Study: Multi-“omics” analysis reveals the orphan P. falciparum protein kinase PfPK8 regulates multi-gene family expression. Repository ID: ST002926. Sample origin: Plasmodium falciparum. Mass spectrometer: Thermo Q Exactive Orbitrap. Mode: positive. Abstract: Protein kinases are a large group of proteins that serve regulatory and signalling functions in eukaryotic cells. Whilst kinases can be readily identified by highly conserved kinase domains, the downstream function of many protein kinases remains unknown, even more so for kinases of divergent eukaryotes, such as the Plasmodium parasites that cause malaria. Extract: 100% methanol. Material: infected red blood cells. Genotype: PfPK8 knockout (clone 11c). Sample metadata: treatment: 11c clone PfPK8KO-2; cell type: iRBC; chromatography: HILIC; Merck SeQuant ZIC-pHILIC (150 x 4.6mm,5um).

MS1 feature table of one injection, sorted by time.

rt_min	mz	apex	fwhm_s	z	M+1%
6.89	220.118	1.7e5	10	-	-
6.89	858.752	1.7e5	26	-	-
6.89	949.803	1.7e5	21	-	-
6.89	797.587	1.6e5	14	-	-
6.91	1207.324	1.7e5	10	-	-
6.91	739.510	1.7e5	7	-	-
6.91	90.520	1.5e5	9	-	-
6.91	952.830	1.4e5	17	-	-
6.92	90.409	3.3e5	20	-	-
6.92	823.758	2.2e5	14	-	-
6.92	868.737	2.0e5	15	-	-
6.92	837.547	1.5e5	18	-	-
6.92	158.096	1.4e5	6	-	-
6.94	848.769	9.5e5	79	-	-
6.94	820.737	2.3e5	15	-	-
6.94	879.814	1.9e5	14	-	-
6.96	760.439	4.0e5	29	-	-
6.96	87.511	1.9e5	7	-	-
6.96	863.790	1.9e5	12	-	-
6.96	866.584	1.6e5	8	-	-
6.97	760.395	1.4e5	9	-	-
6.97	885.775	1.2e5	9	-	-
6.99	900.799	1.1e6	87	1	61
6.99	924.800	6.7e5	78	-	-
6.99	90.633	2.4e5	10	-	-
6.99	845.740	2.4e5	7	-	-
6.99	888.799	2.2e5	12	-	-
6.99	278.160	1.6e5	9	-	-
6.99	320.207	1.5e5	13	-	-
6.99	861.774	1.4e5	8	-	-
6.99	983.272	1.4e5	5	-	-
6.99	836.544	1.4e5	26	-	-
6.99	1033.823	1.3e5	11	-	-
7.00	274.274	8.0e5	21	-	-
7.00	788.549	6.9e5	35	-	-
7.00	851.788	4.8e5	65	-	-
7.00	130.966	2.6e5	5	-	-
7.00	274.165	1.5e5	7	-	-
7.00	661.561	1.2e5	9	-	-
7.00	111.044	1.1e5	5	-	-
